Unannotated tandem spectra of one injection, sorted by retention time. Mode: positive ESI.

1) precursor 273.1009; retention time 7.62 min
105.0689 / 49
124.9894 / 33
130.0649 / 100
156.0487 / 32
156.0806 / 31
172.0755 / 30
174.0385 / 59
194.9894 / 35
231.0825 / 30
239.1194 / 25

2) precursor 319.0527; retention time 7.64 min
172.0219 / 14
212.0402 / 5
221.0714 / 7
240.0351 / 100
241.0395 / 14
253.0432 / 98
254.0471 / 17
301.0465 / 52
302.0490 / 10
303.0430 / 5

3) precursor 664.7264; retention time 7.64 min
102.0663 / 42
124.0796 / 46
133.0853 / 100
144.0764 / 21
146.0932 / 39
155.0983 / 32
168.1067 / 24
177.1121 / 67
221.1380 / 36
265.1641 / 21

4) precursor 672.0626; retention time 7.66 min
102.0664 / 41
124.0797 / 52
133.0853 / 100
146.0931 / 36
155.0984 / 28
166.0896 / 19
168.1069 / 23
177.1119 / 57
199.1250 / 22
221.1381 / 30

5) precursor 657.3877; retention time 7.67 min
102.0662 / 49
124.0797 / 55
133.0853 / 100
146.0930 / 51
155.0981 / 27
168.1067 / 27
177.1121 / 72
199.1254 / 27
221.1386 / 38
341.0387 / 37

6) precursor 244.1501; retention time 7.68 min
97.0643 / 29
115.0739 / 28
120.0792 / 37
128.0687 / 100
141.9947 / 88
142.0837 / 35
143.0693 / 50
170.1157 / 28
198.0574 / 79
200.0567 / 73

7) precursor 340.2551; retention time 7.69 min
115.0536 / 56
191.0849 / 68
193.1001 / 32
202.0776 / 37
203.0850 / 94
204.0907 / 33
208.1127 / 36
219.0798 / 42
231.0792 / 100
297.0496 / 30

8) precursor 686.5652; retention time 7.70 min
102.0665 / 40
117.0899 / 20
124.0799 / 45
133.0850 / 100
146.0930 / 45
155.0982 / 31
166.0905 / 21
168.1068 / 23
177.1120 / 62
221.1375 / 28

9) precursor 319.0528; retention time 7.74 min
172.0210 / 9
221.0701 / 6
240.0348 / 82
241.0386 / 12
242.0316 / 4
253.0427 / 100
254.0467 / 19
301.0462 / 67
302.0493 / 11
303.0429 / 5

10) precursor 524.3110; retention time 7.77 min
102.0665 / 97
111.0723 / 15
124.0801 / 78
133.0848 / 100
144.0761 / 16
146.0926 / 27
147.1122 / 12
155.0985 / 12
177.1120 / 39
524.3152 / 12

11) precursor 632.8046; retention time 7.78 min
102.0664 / 69
117.0900 / 12
124.0798 / 62
133.0853 / 100
144.0761 / 19
146.0931 / 30
155.0984 / 20
166.0897 / 14
168.1067 / 13
177.1116 / 39

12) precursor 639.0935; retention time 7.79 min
102.0662 / 51
124.0797 / 58
133.0852 / 100
146.0930 / 37
155.0982 / 31
166.0897 / 23
177.1120 / 66
199.1253 / 21
221.1385 / 25
333.1099 / 19

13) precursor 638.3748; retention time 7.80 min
102.0665 / 59
117.0905 / 11
124.0798 / 52
133.0849 / 100
144.0758 / 18
146.0934 / 29
159.0916 / 16
166.0897 / 19
177.1121 / 37
188.1029 / 12

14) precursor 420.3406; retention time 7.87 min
123.1160 / 9
352.3027 / 6
374.8131 / 11
389.3268 / 37
389.8286 / 17
390.3271 / 8
402.8275 / 6
411.3397 / 100
411.8416 / 52
412.3441 / 17

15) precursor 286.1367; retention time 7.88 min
95.0843 / 52
129.1010 / 100
135.0243 / 75
188.0517 / 81
189.0570 / 60
192.0891 / 67
193.0961 / 85
221.0918 / 56
237.0560 / 53
286.1409 / 91

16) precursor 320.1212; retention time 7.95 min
103.0538 / 45
120.0802 / 16
133.0304 / 33
181.1003 / 16
240.0332 / 38
246.0807 / 17
253.0438 / 46
254.0450 / 33
301.0424 / 30
320.1254 / 100

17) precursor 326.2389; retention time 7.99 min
103.0530 / 35
134.9776 / 20
142.0345 / 14
165.0704 / 17
175.0049 / 12
181.1015 / 20
233.1646 / 19
246.0802 / 31
249.0880 / 100
265.0540 / 18

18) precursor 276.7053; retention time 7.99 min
191.0855 / 60
192.0932 / 93
201.1017 / 20
202.0770 / 39
203.0853 / 37
204.0913 / 12
205.1008 / 13
219.0795 / 14
220.0879 / 100
229.1341 / 20

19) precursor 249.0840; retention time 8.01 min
103.0528 / 100
115.0529 / 39
120.0780 / 85
133.0098 / 63
143.0657 / 25
166.0784 / 39
168.9166 / 35
174.0007 / 25
181.1036 / 53
230.0648 / 57

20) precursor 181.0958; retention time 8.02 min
101.0022 / 17
103.0534 / 82
105.0439 / 10
113.9635 / 15
121.0257 / 10
141.0683 / 10
149.0234 / 27
165.0701 / 100
166.0762 / 61
179.0836 / 16

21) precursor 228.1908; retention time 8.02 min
103.0532 / 100
105.0321 / 46
131.0497 / 10
150.0264 / 10
153.0694 / 11
165.0702 / 45
166.0774 / 39
181.1009 / 24
191.0861 / 9
200.0945 / 11

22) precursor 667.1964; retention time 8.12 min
102.0663 / 73
117.0905 / 15
124.0797 / 52
133.0852 / 100
144.0766 / 20
146.0931 / 33
155.0984 / 18
166.0899 / 17
168.1070 / 15
177.1120 / 41

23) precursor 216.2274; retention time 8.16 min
103.0201 / 21
110.9748 / 18
116.0570 / 18
120.0799 / 68
165.0699 / 27
169.9894 / 19
178.0803 / 16
191.0851 / 100
192.0891 / 23
205.0915 / 16

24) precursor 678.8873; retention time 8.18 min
102.0663 / 50
124.0800 / 55
133.0855 / 100
144.0759 / 29
146.0933 / 40
155.0990 / 27
166.0900 / 21
177.1120 / 59
356.2177 / 30
469.3028 / 27

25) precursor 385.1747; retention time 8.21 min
110.0587 / 23
122.0591 / 26
136.9743 / 8
138.0784 / 10
139.0861 / 100
140.0691 / 6
140.0897 / 7
221.0925 / 18
237.1597 / 52
238.1628 / 6

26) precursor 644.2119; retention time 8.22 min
102.0664 / 74
117.0902 / 14
124.0796 / 59
133.0853 / 100
144.0760 / 20
146.0931 / 39
155.0980 / 13
166.0897 / 17
168.1069 / 14
177.1118 / 34

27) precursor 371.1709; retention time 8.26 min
106.0643 / 72
115.0531 / 32
120.0800 / 45
130.0650 / 36
189.0650 / 30
193.1017 / 35
208.1123 / 100
209.1164 / 23
210.1280 / 42
252.1025 / 24

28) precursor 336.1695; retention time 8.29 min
214.0971 / 26
244.1806 / 18
270.1600 / 77
271.1644 / 18
272.1760 / 17
288.1702 / 56
289.1745 / 12
318.1636 / 78
319.1663 / 19
336.1734 / 100

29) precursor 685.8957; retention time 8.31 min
102.0662 / 40
117.0900 / 21
124.0797 / 52
133.0854 / 100
144.0762 / 21
146.0935 / 35
166.0898 / 21
177.1123 / 58
221.1380 / 21
326.2437 / 48

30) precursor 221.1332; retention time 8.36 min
103.0512 / 23
117.0692 / 11
134.9545 / 16
146.0639 / 15
149.0217 / 27
165.0702 / 15
189.0681 / 22
191.0861 / 100
192.0894 / 21
193.0967 / 12

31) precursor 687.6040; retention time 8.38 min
102.0663 / 57
117.0901 / 16
124.0797 / 56
133.0851 / 100
144.0764 / 25
146.0930 / 32
155.0992 / 10
166.0898 / 21
177.1121 / 38
188.1027 / 14

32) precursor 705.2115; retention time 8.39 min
102.0664 / 61
117.0898 / 27
124.0800 / 47
133.0853 / 100
144.0761 / 28
146.0930 / 23
155.0985 / 14
166.0898 / 21
177.1123 / 43
188.1034 / 18

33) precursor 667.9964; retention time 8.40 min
102.0664 / 62
117.0903 / 15
124.0797 / 59
133.0854 / 100
144.0762 / 27
146.0934 / 28
155.0982 / 13
166.0901 / 17
168.1064 / 12
177.1121 / 39

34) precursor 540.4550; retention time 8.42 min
102.0663 / 79
124.0800 / 67
133.0853 / 100
144.0760 / 21
146.0934 / 31
155.0988 / 17
166.0905 / 11
177.1121 / 39
487.4134 / 13
540.4623 / 66

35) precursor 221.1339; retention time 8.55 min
105.0445 / 11
117.0680 / 15
120.0809 / 16
134.9568 / 21
141.9290 / 12
149.0232 / 12
189.0683 / 21
191.0839 / 100
192.0926 / 43
203.0856 / 12

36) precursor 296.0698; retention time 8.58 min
133.0102 / 70
135.0252 / 63
252.0853 / 19
253.0423 / 31
254.0505 / 16
278.0634 / 100
279.0663 / 15
283.0905 / 29
294.2047 / 20
296.0737 / 33

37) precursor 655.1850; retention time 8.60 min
102.0663 / 76
117.0905 / 13
124.0799 / 60
133.0852 / 100
144.0761 / 22
146.0934 / 32
155.0984 / 15
166.0897 / 19
168.1067 / 13
177.1118 / 41

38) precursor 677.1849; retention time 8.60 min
102.0665 / 63
117.0901 / 16
124.0800 / 55
133.0854 / 100
144.0766 / 29
146.0932 / 38
155.0986 / 15
166.0903 / 18
177.1120 / 42
188.1035 / 15

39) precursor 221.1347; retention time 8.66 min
105.0326 / 21
113.9629 / 5
115.0534 / 100
116.0573 / 8
143.0495 / 8
178.0770 / 25
191.0847 / 17
193.1010 / 5
202.0770 / 35
203.0847 / 16

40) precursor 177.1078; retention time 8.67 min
103.0054 / 26
120.0793 / 25
121.0734 / 31
122.0902 / 33
123.0814 / 23
128.0612 / 80
130.0639 / 35
149.0209 / 23
151.0536 / 59
152.0611 / 100

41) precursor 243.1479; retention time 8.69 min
95.0847 / 14
98.0581 / 29
103.0526 / 13
115.0542 / 55
120.0805 / 100
130.0651 / 13
154.0733 / 41
170.0581 / 15
193.1019 / 15
198.0543 / 13

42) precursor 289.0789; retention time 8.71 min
105.0686 / 100
115.0535 / 57
116.0564 / 52
143.0496 / 22
144.0521 / 31
160.1121 / 20
179.0797 / 25
204.0887 / 22
222.0997 / 34
286.2538 / 28

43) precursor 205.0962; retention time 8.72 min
127.0534 / 40
128.0609 / 25
155.0601 / 56
165.0707 / 12
178.0777 / 23
189.0697 / 38
190.0773 / 55
202.0775 / 73
203.0850 / 100
205.1002 / 78

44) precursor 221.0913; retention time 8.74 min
105.0328 / 35
113.9622 / 7
115.0537 / 100
116.0567 / 9
143.0487 / 11
178.0775 / 24
191.0852 / 12
193.1013 / 10
202.0777 / 31
203.0846 / 25

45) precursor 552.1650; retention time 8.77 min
102.0664 / 11
124.0796 / 10
133.0853 / 17
144.0758 / 3
146.0930 / 6
155.0986 / 4
177.1120 / 8
289.0833 / 100
290.0867 / 14
307.0945 / 3

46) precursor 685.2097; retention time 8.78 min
102.0664 / 35
117.0901 / 23
124.0798 / 47
133.0853 / 100
144.0765 / 20
146.0931 / 34
155.0987 / 21
166.0895 / 19
177.1118 / 54
221.1388 / 18

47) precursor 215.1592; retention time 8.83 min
98.0587 / 51
99.0625 / 15
115.0533 / 100
116.0570 / 35
134.9548 / 18
143.0478 / 41
143.0889 / 18
144.0554 / 20
191.0850 / 87
203.0854 / 20

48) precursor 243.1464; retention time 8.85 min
98.0584 / 45
103.0518 / 27
120.0796 / 100
130.0064 / 21
138.0643 / 17
145.0735 / 20
153.8916 / 35
154.0727 / 63
168.9162 / 16
198.0531 / 18

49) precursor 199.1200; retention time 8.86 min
98.0589 / 89
100.0746 / 39
115.0550 / 52
116.9768 / 41
124.1115 / 38
126.0774 / 31
141.1398 / 32
154.0724 / 100
169.1340 / 45
197.1271 / 63

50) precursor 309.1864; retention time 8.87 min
95.0833 / 31
105.0330 / 47
119.0825 / 45
136.9726 / 35
153.0565 / 30
167.0600 / 80
183.1049 / 62
266.1925 / 100
267.1933 / 36
268.9875 / 32

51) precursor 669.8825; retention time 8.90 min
102.0665 / 86
117.0892 / 13
124.0799 / 63
133.0854 / 100
144.0766 / 32
146.0929 / 40
155.0977 / 18
166.0900 / 27
177.1116 / 39
356.2153 / 15

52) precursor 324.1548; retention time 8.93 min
103.0532 / 100
116.0696 / 10
131.0482 / 45
165.0699 / 16
166.0775 / 41
179.0854 / 10
181.1010 / 89
182.1048 / 12
204.1025 / 9
209.0957 / 18

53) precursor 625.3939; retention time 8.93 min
102.0662 / 60
117.0902 / 30
124.0799 / 49
133.0851 / 100
146.0936 / 46
155.0988 / 21
168.1071 / 18
177.1124 / 57
221.1384 / 22
625.3992 / 51

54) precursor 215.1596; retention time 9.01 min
98.0582 / 57
115.0532 / 49
127.0855 / 24
138.1257 / 33
143.0835 / 19
155.0727 / 22
168.0818 / 25
178.0770 / 19
191.0855 / 100
211.1399 / 24

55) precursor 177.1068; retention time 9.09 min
97.9944 / 21
100.9358 / 18
101.0012 / 80
103.0561 / 17
117.9996 / 26
128.0609 / 100
130.0704 / 27
131.0445 / 16
132.0968 / 20
132.9110 / 18

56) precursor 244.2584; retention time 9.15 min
97.1004 / 18
103.0530 / 12
105.0316 / 10
105.0685 / 13
120.0797 / 52
154.0721 / 21
202.0797 / 11
203.0870 / 14
226.2526 / 100
227.2568 / 16

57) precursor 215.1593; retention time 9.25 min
98.0592 / 63
110.0590 / 23
115.0541 / 54
128.0569 / 24
143.0884 / 25
165.0693 / 36
170.0980 / 22
191.0854 / 100
192.0926 / 31
211.1425 / 38

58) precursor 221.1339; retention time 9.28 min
105.0313 / 39
115.0541 / 41
134.9567 / 25
135.0425 / 21
136.9535 / 19
165.0681 / 28
189.0675 / 21
190.0771 / 46
191.0853 / 100
192.0894 / 40

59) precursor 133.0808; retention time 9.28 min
122.0159 / 100

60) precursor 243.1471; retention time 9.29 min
98.9886 / 25
103.0516 / 27
120.0796 / 79
137.0727 / 25
150.0527 / 34
151.0415 / 32
154.0731 / 100
161.1075 / 27
162.9725 / 28
171.9046 / 29

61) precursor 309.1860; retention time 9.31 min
105.0320 / 18
121.0994 / 6
136.9735 / 13
175.0333 / 9
203.0859 / 11
221.0961 / 7
231.0818 / 7
289.2647 / 8
294.2791 / 100
295.2783 / 24

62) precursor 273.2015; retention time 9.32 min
100.0757 / 50
118.9095 / 41
125.0642 / 37
135.0899 / 60
136.0972 / 96
143.0524 / 46
149.1101 / 41
166.9956 / 55
197.1285 / 100
271.1419 / 39

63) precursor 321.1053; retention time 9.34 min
181.0989 / 11
243.1347 / 24
244.1812 / 13
272.1768 / 10
274.2268 / 20
276.2070 / 30
300.2071 / 100
301.2099 / 20
318.2175 / 79
319.2198 / 19

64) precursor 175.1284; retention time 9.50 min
102.9281 / 64
115.0549 / 54
128.0607 / 100
130.0648 / 72
144.0409 / 58
148.1102 / 50
151.0554 / 68
158.0700 / 58
160.9611 / 56
172.1128 / 70

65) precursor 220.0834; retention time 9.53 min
115.0533 / 3
165.0699 / 11
166.0733 / 1
189.0697 / 16
190.0769 / 14
191.0853 / 100
192.0913 / 31
193.0957 / 4
202.0774 / 1
203.0851 / 1

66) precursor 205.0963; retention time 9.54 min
127.0533 / 38
128.0606 / 25
155.0598 / 47
165.0703 / 13
178.0775 / 22
189.0698 / 33
190.0771 / 45
191.0815 / 7
202.0774 / 97
203.0848 / 100

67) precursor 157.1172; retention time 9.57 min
115.0530 / 100
116.0604 / 71
117.0616 / 5
126.0448 / 15
127.0531 / 65
128.0613 / 30
129.0676 / 6
144.0565 / 51
145.0641 / 9
155.0588 / 44

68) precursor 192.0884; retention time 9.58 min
115.0536 / 9
152.0612 / 7
165.0699 / 52
166.0731 / 6
176.0616 / 3
178.0771 / 2
188.0608 / 3
189.0697 / 95
190.0766 / 51
192.0917 / 100

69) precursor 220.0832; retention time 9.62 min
115.0533 / 2
165.0703 / 9
166.0732 / 2
189.0698 / 12
190.0773 / 12
191.0852 / 100
192.0917 / 34
193.0961 / 5
202.0769 / 1
203.0849 / 1

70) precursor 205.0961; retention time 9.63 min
127.0536 / 43
128.0610 / 25
155.0602 / 52
165.0705 / 17
178.0781 / 24
189.0695 / 37
190.0773 / 55
191.0815 / 11
202.0776 / 86
203.0852 / 100

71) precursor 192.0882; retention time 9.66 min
107.0476 / 7
115.0533 / 20
152.0604 / 7
154.0729 / 6
163.0884 / 7
165.0699 / 63
178.0777 / 8
189.0705 / 100
190.0769 / 52
192.0921 / 96

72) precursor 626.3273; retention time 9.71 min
102.0663 / 63
117.0903 / 17
124.0801 / 49
133.0853 / 83
144.0759 / 13
146.0931 / 26
155.0984 / 12
166.0891 / 9
177.1122 / 33
626.3335 / 100

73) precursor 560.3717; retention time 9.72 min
102.0663 / 67
124.0798 / 40
133.0853 / 76
146.0928 / 25
177.1124 / 33
205.1006 / 36
220.0884 / 100
263.1069 / 25
281.1170 / 31
560.3775 / 30

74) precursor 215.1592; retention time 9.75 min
98.0589 / 9
115.0526 / 7
142.0393 / 5
154.0711 / 5
165.0712 / 6
189.0709 / 15
190.0765 / 23
191.0849 / 100
191.1081 / 5
192.0927 / 23

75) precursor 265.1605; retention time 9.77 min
105.0322 / 14
115.0527 / 43
191.0855 / 100
192.0921 / 88
193.0982 / 24
202.0800 / 19
203.0865 / 18
204.0941 / 23
219.0810 / 13
220.0871 / 56

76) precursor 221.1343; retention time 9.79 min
115.0535 / 8
165.0680 / 9
166.0706 / 3
189.0698 / 11
190.0768 / 14
191.0856 / 100
192.0925 / 39
193.0950 / 4
203.0824 / 7
204.0954 / 6

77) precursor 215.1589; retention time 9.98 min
98.0589 / 33
114.0895 / 13
165.0704 / 26
190.0788 / 23
191.0851 / 100
192.0905 / 21
203.0815 / 21
204.0951 / 12
205.1057 / 10
212.1473 / 10

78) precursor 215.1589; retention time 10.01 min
98.0591 / 17
109.0721 / 8
114.0891 / 9
143.0837 / 13
165.0702 / 10
166.0884 / 10
189.0694 / 8
191.0861 / 100
192.0929 / 24
202.0782 / 8

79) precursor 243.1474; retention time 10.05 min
98.0587 / 81
103.0515 / 23
104.0517 / 17
105.0453 / 24
120.0796 / 100
143.0378 / 20
145.9909 / 24
154.0726 / 48
200.0845 / 19
220.0924 / 19

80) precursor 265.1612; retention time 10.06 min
98.9830 / 90
115.0518 / 39
120.0813 / 34
178.0780 / 31
191.0869 / 73
192.0932 / 100
193.0966 / 32
202.0784 / 52
203.0838 / 44
220.0897 / 72

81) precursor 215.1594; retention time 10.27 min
98.0608 / 17
114.0896 / 19
122.0397 / 11
139.1305 / 12
143.0723 / 10
165.0704 / 12
171.0948 / 11
189.0698 / 17
191.0845 / 100
192.0933 / 22

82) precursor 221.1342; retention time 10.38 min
95.0462 / 12
115.0540 / 10
134.9563 / 13
165.0708 / 11
189.0676 / 15
190.0759 / 19
191.0848 / 100
192.0919 / 39
193.0931 / 11
203.0892 / 9

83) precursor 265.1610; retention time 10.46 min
98.9830 / 37
115.0538 / 82
120.0809 / 59
134.9798 / 25
188.0028 / 28
191.0862 / 100
192.0930 / 100
204.0886 / 23
219.0813 / 28
220.0864 / 45

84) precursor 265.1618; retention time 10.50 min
109.0990 / 24
115.0544 / 82
120.0828 / 32
191.0851 / 100
192.0929 / 43
202.0782 / 59
203.0851 / 54
215.0425 / 24
219.0776 / 29
220.0870 / 47

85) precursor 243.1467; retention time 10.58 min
120.0797 / 100
154.0731 / 35
166.9848 / 25
182.0958 / 22
193.0879 / 24
194.0918 / 21
206.0957 / 59
207.1057 / 33
208.1059 / 24
222.1271 / 52

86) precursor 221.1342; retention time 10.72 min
96.0434 / 8
118.0396 / 10
118.9506 / 7
120.0796 / 7
166.0760 / 9
190.0780 / 13
191.0852 / 100
192.0946 / 21
203.0841 / 8
204.0932 / 8

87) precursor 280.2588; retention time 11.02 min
190.0779 / 8
191.0851 / 56
192.0932 / 93
193.0953 / 19
202.0772 / 19
203.0854 / 31
204.0926 / 12
205.1014 / 18
220.0881 / 100
221.0901 / 14

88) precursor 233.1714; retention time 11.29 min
101.0537 / 42
116.9734 / 35
120.0810 / 35
127.0583 / 44
163.9562 / 35
183.1135 / 40
192.0927 / 42
203.0847 / 87
204.0881 / 42
220.0897 / 100

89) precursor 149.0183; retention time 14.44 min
97.0724 / 20
105.0445 / 15
110.0817 / 19
121.0263 / 53
121.0393 / 17
131.9585 / 16
132.0664 / 14
135.1037 / 20
135.1152 / 26
149.0220 / 100

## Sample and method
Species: Photorhabdus or Xenorhabdus
Acquired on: impact
Preparation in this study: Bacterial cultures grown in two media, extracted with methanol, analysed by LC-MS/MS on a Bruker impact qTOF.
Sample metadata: material: bacterial culture extract; method: Bruker impact qTOF LC-MS/MS; extract: methanol
Title: PhotoXeno Thai screen
Tags: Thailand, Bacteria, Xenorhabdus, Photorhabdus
